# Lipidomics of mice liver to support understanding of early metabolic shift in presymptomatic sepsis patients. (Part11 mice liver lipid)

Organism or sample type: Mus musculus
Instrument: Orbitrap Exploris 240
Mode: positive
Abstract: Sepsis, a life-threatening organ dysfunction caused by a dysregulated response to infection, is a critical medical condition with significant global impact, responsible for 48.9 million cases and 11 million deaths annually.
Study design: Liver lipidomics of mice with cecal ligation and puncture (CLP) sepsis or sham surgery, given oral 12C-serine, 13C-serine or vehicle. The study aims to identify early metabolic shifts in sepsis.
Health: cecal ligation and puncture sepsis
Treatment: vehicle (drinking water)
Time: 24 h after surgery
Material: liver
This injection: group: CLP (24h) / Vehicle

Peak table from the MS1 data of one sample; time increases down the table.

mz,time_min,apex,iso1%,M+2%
817.667,16.38,1.8e5,-,-
602.448,16.38,1.7e5,-,-
646.474,16.38,1.5e5,-,-
852.801,16.39,5.7e5,63,-
700.595,16.39,2.9e5,-,-
777.070,16.39,1.9e5,-,-
426.343,16.39,1.8e5,-,-
794.081,16.39,1.4e5,-,-
796.738,16.40,9.9e5,48,24
869.699,16.40,7.8e5,-,-
756.554,16.40,1.9e5,-,-
869.145,16.40,1.5e5,-,-
759.900,16.40,1.5e5,-,-
700.427,16.40,1.3e5,-,-
890.816,16.41,1.1e6,60,30
870.702,16.41,7.0e5,29,-
937.700,16.41,3.1e5,94,-
888.802,16.41,2.4e5,-,-
798.593,16.41,2.4e5,-,-
889.801,16.41,2.3e5,-,-
782.574,16.41,2.1e5,-,-
636.980,16.41,1.9e5,-,-
817.608,16.41,1.8e5,-,-
811.601,16.41,1.7e5,-,-
673.494,16.41,1.5e5,-,-
750.883,16.41,1.5e5,-,-
772.568,16.41,1.2e5,-,-
915.813,16.42,6.5e5,-,-
203.086,16.42,6.1e5,-,-
947.739,16.42,5.9e5,68,26
970.877,16.42,3.8e5,-,-
614.484,16.42,3.3e5,-,-
964.715,16.42,3.0e5,74,-
533.280,16.42,1.9e5,-,-
227.449,16.42,1.8e5,-,-
587.366,16.42,1.7e5,-,-
808.593,16.42,1.7e5,-,-
757.555,16.42,1.7e5,-,-
672.411,16.42,1.6e5,-,-
758.667,16.42,1.6e5,-,-
